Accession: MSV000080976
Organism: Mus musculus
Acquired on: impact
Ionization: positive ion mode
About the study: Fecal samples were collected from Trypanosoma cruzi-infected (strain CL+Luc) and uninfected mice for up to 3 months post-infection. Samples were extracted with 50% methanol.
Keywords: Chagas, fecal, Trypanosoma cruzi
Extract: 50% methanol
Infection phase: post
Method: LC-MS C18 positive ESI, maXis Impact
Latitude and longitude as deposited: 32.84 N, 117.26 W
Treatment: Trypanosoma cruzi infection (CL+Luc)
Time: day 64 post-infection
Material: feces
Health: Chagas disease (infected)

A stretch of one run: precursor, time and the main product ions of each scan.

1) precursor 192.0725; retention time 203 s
<MZ>91.0593 93.0749 105.0736 107.0549 118.0712 128.0537 129.0545 132.0482 133.1066 135.0501 146.0638 147.0671 147.1205</MZ>
<relInt>15 4 16 9 8 60 5 13 21 9 100 4 5</relInt>

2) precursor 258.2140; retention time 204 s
<MZ>70.0720 81.0757 95.0899 222.1888 223.1936 240.1988 241.2015</MZ>
<relInt>4 5 5 38 5 100 11</relInt>

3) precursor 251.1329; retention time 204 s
<MZ>84.0856 93.0764 107.0538 110.0750 129.0750 131.0517 133.0007 133.1065 137.1102 151.0111 161.0342 169.0242 177.0267 181.0264 187.0109 187.0328 191.0336 195.0359 197.0472 205.0198 207.0305 209.0432 211.0378 223.0306 224.0361 229.0461 241.0423 242.0446</MZ>
<relInt>12 5 7 8 5 5 10 5 9 12 4 19 8 4 29 19 9 5 7 62 5 28 6 100 11 5 71 6</relInt>

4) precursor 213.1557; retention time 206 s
<MZ>79.0595 83.0545 91.0588 93.0745 97.0702 105.0491 105.0755 107.0900 133.1049 135.1209 136.1240 149.1373</MZ>
<relInt>19 4 10 32 5 8 5 21 11 100 9 5</relInt>

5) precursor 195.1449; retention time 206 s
<MZ>77.0448 79.0594 81.0759 83.0550 91.0597 93.0736 95.0539 105.0499 105.0746 107.0532 107.0899 133.1062 135.0493 135.1209 136.1245</MZ>
<relInt>4 18 4 5 12 26 6 12 11 5 23 16 5 100 5</relInt>

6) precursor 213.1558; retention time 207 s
<MZ>77.0454 79.0590 81.0754 83.0534 91.0590 93.0749 105.0494 105.0741 107.0895 133.1049 135.1212 136.1242 149.1376</MZ>
<relInt>4 16 5 5 10 35 9 8 21 20 100 6 4</relInt>

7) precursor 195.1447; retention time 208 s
<MZ>77.0456 79.0595 81.0726 83.0547 91.0581 93.0743 95.0547 97.0696 103.0568 105.0506 105.0739 107.0549 107.0900 109.1061 118.0462 119.0918 133.0697 133.1059 135.0492 135.1210 136.1207 146.0627</MZ>
<relInt>6 26 6 10 13 25 11 6 5 17 15 7 15 5 6 7 8 18 17 100 6 5</relInt>

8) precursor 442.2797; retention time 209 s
<MZ>72.0867 107.0537 149.0635 205.1368 206.1210 207.1240 220.1367 276.2095 277.1944 294.2206 357.1005 425.2460</MZ>
<relInt>4 12 5 18 100 15 7 11 16 10 5 8</relInt>

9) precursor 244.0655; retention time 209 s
<MZ>86.1005 91.0585 93.0754 105.0738 107.0899 109.0695 110.0774 117.0752 119.0901 120.0917 123.0491 125.0640 133.1058 137.0994 138.1047 143.0901 145.1061 147.0833 161.0987 165.0939 179.1092 188.0414 189.0928 205.0204 236.0264</MZ>
<relInt>4 30 4 9 7 6 6 11 100 13 11 7 37 52 9 5 4 9 23 14 19 4 5 5 7</relInt>

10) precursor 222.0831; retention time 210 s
<MZ>116.0539 134.0641 144.0486 148.0435 162.0589 163.0619</MZ>
<relInt>7 12 17 6 100 6</relInt>

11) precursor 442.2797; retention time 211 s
<MZ>72.0865 107.0532 149.0636 205.1369 206.1212 207.1237 220.1370 223.1480 276.2090 277.1945 294.2202 297.0787 357.0998 425.2463</MZ>
<relInt>5 12 5 18 100 15 8 5 11 16 10 10 15 9</relInt>

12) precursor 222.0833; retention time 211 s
<MZ>116.0539 134.0638 144.0483 148.0431 162.0588 163.0623</MZ>
<relInt>8 12 17 7 100 7</relInt>

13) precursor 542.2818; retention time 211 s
<MZ>86.1016 117.0590 152.0746 166.0897 169.1371 184.0637 187.1478 199.1475 200.0955 215.1422 218.1050 236.1159 237.1188 246.1008 251.1421 253.1573 265.1578 269.1526 279.1371 279.1732 293.1515 295.1678 313.1780 331.1895 349.1993 377.1944 458.2312 542.2743</MZ>
<relInt>13 6 8 9 8 7 28 14 13 11 24 100 14 7 8 6 22 12 10 24 8 14 30 16 23 7 13 7</relInt>

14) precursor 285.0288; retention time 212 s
<MZ>92.0542 93.0576 108.0488 109.0514 110.0655 130.0202 156.0151 157.0166</MZ>
<relInt>68 6 98 5 11 11 100 4</relInt>

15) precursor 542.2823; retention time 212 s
<MZ>86.1016 152.0756 166.0897 169.1375 184.0644 187.1477 199.1468 200.0951 215.1408 218.1055 236.1160 237.1196 246.0993 251.1420 261.1251 265.1576 269.1523 279.1376 279.1733 293.1521 295.1673 313.1786 323.1612 331.1881 349.1990 377.1936 458.2285 488.2432</MZ>
<relInt>11 7 9 6 9 27 7 15 11 23 100 13 7 11 6 18 12 11 27 10 15 33 7 16 20 9 11 6</relInt>

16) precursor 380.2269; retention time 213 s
<MZ>86.1017 101.0754 120.0857 142.1261 143.1221 187.1477 188.1505</MZ>
<relInt>15 8 6 15 7 100 9</relInt>

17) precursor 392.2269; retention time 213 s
<MZ>86.0643 86.1018 88.0800 98.1015 120.0845 142.1262 155.1220 166.0898 171.1529 172.1564 181.1360 183.1159 199.1475 200.1523 227.1434 319.1742 320.1786</MZ>
<relInt>6 14 8 74 21 8 18 9 43 4 10 4 100 13 6 35 5</relInt>

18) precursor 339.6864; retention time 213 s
<MZ>70.0703 86.1003 103.0590 107.0543 110.0768 116.0752 119.0893 120.0848 121.0885 124.0815 134.1004 136.0811 160.1131 161.1114 162.0583 166.0906 167.0956 175.1252 178.1270 181.1006 196.1005 197.0837 199.0751 215.1069 229.1605 282.1564 320.2001 327.1691</MZ>
<relInt>11 7 18 13 9 8 7 100 10 7 12 18 10 14 10 9 22 22 9 10 34 10 11 9 10 15 14 12</relInt>

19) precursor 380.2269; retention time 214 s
<MZ>86.1014 101.0752 120.0849 142.1266 143.1225 187.1474 188.1505</MZ>
<relInt>24 10 6 18 7 100 10</relInt>

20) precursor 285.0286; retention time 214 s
<MZ>92.0544 108.0488 109.0521 110.0648 120.0601 130.0211 156.0150 157.0179</MZ>
<relInt>73 100 6 11 5 16 92 5</relInt>

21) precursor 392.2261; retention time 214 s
<MZ>86.0638 86.1021 88.0811 98.1006 110.0729 120.0854 121.0693 121.0864 136.0811 142.1265 155.1221 158.0325 162.0598 166.0872 171.1515 172.1535 181.1383 199.1472 200.1515 235.1205 319.1751 320.1775</MZ>
<relInt>7 18 6 89 4 22 5 4 5 4 15 4 4 4 37 5 12 100 14 5 81 10</relInt>

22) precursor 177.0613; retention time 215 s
<MZ>77.0434 78.0516 79.0588 89.0434 90.0469 91.0601 93.0766 103.0584 104.0582 105.0390 106.0457 117.0378 134.0397 142.0362 145.0327 149.0642 150.0347 151.0399 174.9863 177.0596</MZ>
<relInt>8 9 7 100 5 15 7 6 7 7 10 73 39 10 45 33 5 8 11 18</relInt>

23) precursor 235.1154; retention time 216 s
<MZ>84.0858 91.0589 103.0567 105.0738 115.0602 116.0547 118.0702 120.0842 131.0544 145.0806 146.0862 147.0950 161.0726 161.1100 163.0908 173.0756 174.0806 189.1058 191.0847 192.0867 202.0799 217.1013 235.1148</MZ>
<relInt>4 6 5 9 4 6 25 5 5 22 6 46 4 33 7 32 11 18 100 7 4 38 8</relInt>

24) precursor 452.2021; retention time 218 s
<MZ>120.0868 126.0957 144.1049 154.0896 211.1834 215.1282 239.1786 240.1832 260.0590 267.1728 273.1700 299.1863 432.2501</MZ>
<relInt>4 33 10 6 5 4 100 14 5 8 5 16 5</relInt>

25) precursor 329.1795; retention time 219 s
<MZ>93.0776 110.0659 120.0853 121.0687 123.0481 124.0471 124.0784 128.0752 131.0897 137.0620 142.0910 145.1032 147.1210 149.0637 152.0744 153.0766 154.0891 159.1203 161.0622 170.0847 175.0804 247.0846 259.0937 259.1199 277.0886 280.0737 283.1272 295.0990</MZ>
<relInt>5 5 7 9 25 5 5 6 6 7 7 6 5 75 100 12 7 5 29 56 6 9 5 9 5 6 6 7</relInt>

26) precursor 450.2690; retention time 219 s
<MZ>86.1012 100.0802 126.0954 146.0850 147.0877 156.0709 213.1638 239.1785 240.1807 241.1576 259.1678 299.1873</MZ>
<relInt>10 32 13 100 5 10 7 33 7 7 24 5</relInt>

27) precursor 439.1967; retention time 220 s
<MZ>72.0865 119.0535 130.0899 132.0705 147.0480 148.0517 201.0581 204.1051 205.1085 206.1209 221.1328 256.0626 274.1921 275.1774 291.0685 292.2037 293.2083 294.2191 298.1125 323.0939 422.1629</MZ>
<relInt>4 9 5 6 100 9 21 64 9 8 5 9 5 17 4 32 7 4 4 13 6</relInt>

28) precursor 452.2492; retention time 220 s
<MZ>86.1012 100.0802 126.0961 146.0852 147.0880 156.0695 213.1638 239.1786 241.1579 259.1675</MZ>
<relInt>9 43 6 100 10 9 7 8 6 19</relInt>

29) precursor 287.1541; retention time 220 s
<MZ>84.0873 92.0543 108.0489 156.0150 215.1292 216.1318</MZ>
<relInt>4 16 30 22 100 6</relInt>

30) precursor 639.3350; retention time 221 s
<MZ>116.0747 120.0855 187.1475 200.0956 215.1427 218.1048 227.1416 236.1156 251.1431 263.1417 264.1438 265.1559 269.1523 279.1369 293.1520 295.1670 297.1487 313.1787 323.1639 331.1897 341.1736 349.1992 359.1840 377.1926 440.2181 470.2325 488.2385 585.2900</MZ>
<relInt>32 28 14 15 15 26 14 41 14 100 21 30 14 23 27 36 13 52 37 36 33 29 19 16 14 19 11 14</relInt>

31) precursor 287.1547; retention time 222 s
<MZ>92.0546 108.0499 156.0153 158.0630 215.1283 216.1326</MZ>
<relInt>6 12 6 6 100 7</relInt>

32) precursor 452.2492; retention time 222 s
<MZ>86.1014 100.0803 146.0849 147.0877 156.0694 213.1627 239.1792 241.1552 259.1679</MZ>
<relInt>6 35 100 9 9 5 4 5 20</relInt>

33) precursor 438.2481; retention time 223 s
<MZ>119.0530 130.0896 145.0322 146.0398 147.0481 157.1113 204.1052 225.0949 263.0713 265.0887 267.1043 275.1805 285.1147 290.0832 291.0679 292.0706 292.2055 293.0830 320.1310 347.1402 348.1248 349.1267 363.2003 418.2140 419.2000 420.2015 435.2246 436.2249</MZ>
<relInt>10 15 15 15 84 10 49 22 9 18 14 12 14 12 56 9 38 11 10 11 100 14 21 9 48 10 12 72</relInt>

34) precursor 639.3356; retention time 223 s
<MZ>116.0748 120.0854 187.1483 200.0948 215.1424 218.1062 236.1160 237.1183 251.1413 263.1423 264.1455 265.1560 269.1534 279.1376 293.1518 295.1685 297.1467 313.1787 323.1635 331.1894 341.1731 349.1989 350.2021 359.1838 377.1941 440.2220 470.2317 524.2623</MZ>
<relInt>29 21 9 10 9 16 100 10 12 83 15 21 11 16 15 29 10 33 21 28 24 64 12 14 34 13 14 16</relInt>

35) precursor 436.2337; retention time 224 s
<MZ>86.1006 130.0914 145.0321 146.0395 147.0479 162.0591 201.0569 203.0963 204.1050 221.1320 256.0612 263.0703 265.0895 275.1778 290.0832 291.0685 292.0686 292.2025 293.0806 320.1309 347.1420 348.1244 349.1251 363.2014 365.1488 418.2117 419.1980 420.2008</MZ>
<relInt>7 14 15 20 62 8 8 8 39 7 8 12 17 13 12 60 10 17 9 20 8 100 24 22 8 8 52 10</relInt>

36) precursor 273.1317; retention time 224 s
<MZ>84.0867 119.0904 133.1051 134.0632 162.0587 163.0610 234.9536</MZ>
<relInt>19 4 4 7 100 6 6</relInt>

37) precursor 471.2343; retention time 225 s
<MZ>86.1016 98.0645 115.0909 136.0812 145.0321 147.0476 149.0657 157.1111 177.0582 178.0609 204.1071 206.1216 215.1418 234.1163 235.1214 255.1042 256.1077 275.1743 286.0753 292.2064 295.0996 297.1157 315.1265 322.2149 468.1591 468.2516 469.1519 469.2610</MZ>
<relInt>12 15 12 12 25 53 13 48 100 17 35 14 12 46 19 61 20 12 12 21 16 45 37 23 46 19 15 16</relInt>

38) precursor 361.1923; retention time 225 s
<MZ>84.0878 86.1010 91.0594 93.0738 96.0502 107.0542 120.0844 121.1053 129.1078 130.0686 137.0659 155.0886 156.0805 157.1044 160.0893 163.1163 193.1602 199.1824 221.1615 233.0944 282.0318 283.1126 289.1639 290.1708 295.1355 313.1106 315.1885 359.1951</MZ>
<relInt>5 21 7 4 4 4 11 6 6 6 14 5 5 8 5 5 8 5 7 4 5 6 100 13 4 6 5 7</relInt>

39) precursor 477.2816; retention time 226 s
<MZ>116.0750 120.0853 142.1263 187.1476 188.1504 215.1420 216.1444 263.1421 264.1453</MZ>
<relInt>30 38 4 100 10 30 4 32 6</relInt>

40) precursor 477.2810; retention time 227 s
<MZ>86.1008 101.0749 116.0750 120.0850 121.0876 142.1263 187.1475 188.1506 215.1423 216.1455 263.1416 264.1443</MZ>
<relInt>7 5 35 40 4 5 100 13 28 4 28 6</relInt>

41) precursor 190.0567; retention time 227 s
<MZ>89.0428 116.0531 117.0576 144.0484 145.0511 162.0586 163.0612</MZ>
<relInt>6 71 4 100 6 97 9</relInt>

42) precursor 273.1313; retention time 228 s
<MZ>84.0851 91.0582 105.0738 109.1070 119.0907 121.0714 131.0900 133.1050 141.0688 144.0489 144.0856 145.1050 147.1199 154.0688 157.1024 159.1209 162.0584 163.0609 167.0771 168.0837 173.0161 180.0835 185.0935 193.1244 196.1148 200.1472 234.9539 271.1492</MZ>
<relInt>24 7 13 7 9 7 6 7 6 10 6 8 13 7 8 6 100 10 6 13 6 8 8 20 10 6 7 6</relInt>

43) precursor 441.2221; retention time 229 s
<MZ>86.1015 98.0643 120.0477 132.0844 137.0640 157.1122 164.0750 201.0572 225.0938 226.0975 229.1569 233.0955 244.0624 251.1437 256.0642 265.0885 267.1022 280.1162 285.1158 291.0703 323.0950 325.1040 351.0939 380.1163 422.1610 423.1631 439.1880 439.2345</MZ>
<relInt>15 12 21 10 61 26 10 38 41 11 10 20 19 20 13 17 19 13 18 12 35 12 11 10 100 18 31 15</relInt>

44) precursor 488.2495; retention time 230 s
<MZ>108.0485 120.0844 122.0643 126.0592 138.0587 148.0428 166.0535 167.0566 170.1211 295.1681</MZ>
<relInt>9 5 15 9 22 4 100 10 8 13</relInt>

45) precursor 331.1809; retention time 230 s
<MZ>146.0646 259.1190 259.1542 260.1586</MZ>
<relInt>5 5 100 8</relInt>

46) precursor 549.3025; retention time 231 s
<MZ>86.1012 100.0803 116.0749 120.0849 144.1045 146.0851 147.0884 166.0534 213.1612 239.1786 241.1577 247.1286 259.1682 260.1704 263.1416 264.1447 267.1733 287.1624 288.1653 434.2300</MZ>
<relInt>7 14 36 22 4 100 9 8 4 23 5 6 74 11 47 8 10 41 7 6</relInt>

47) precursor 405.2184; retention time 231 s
<MZ>120.0842 202.0894 333.1908 334.1950</MZ>
<relInt>4 8 100 20</relInt>

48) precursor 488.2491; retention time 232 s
<MZ>108.0493 120.0853 122.0644 126.0585 138.0588 148.0432 166.0536 167.0573 170.1209 243.0899 295.1673</MZ>
<relInt>11 6 17 10 23 4 100 11 8 5 14</relInt>

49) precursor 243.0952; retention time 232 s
<MZ>103.0582 130.0691 145.0791 157.0698 170.0748 172.0905 173.0936 190.1012 198.0694 199.0733 200.0846 216.0801 217.0835</MZ>
<relInt>4 10 18 5 24 100 7 5 76 7 13 64 6</relInt>

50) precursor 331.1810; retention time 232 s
<MZ>107.0531 259.1547 260.1573 269.1930 294.0535</MZ>
<relInt>5 100 13 4 5</relInt>

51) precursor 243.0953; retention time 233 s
<MZ>103.0585 130.0693 145.0801 157.0671 170.0746 172.0907 173.0930 190.1014 198.0696 199.0724 200.0842 216.0797 217.0829</MZ>
<relInt>6 12 21 5 27 100 9 4 81 7 11 61 5</relInt>
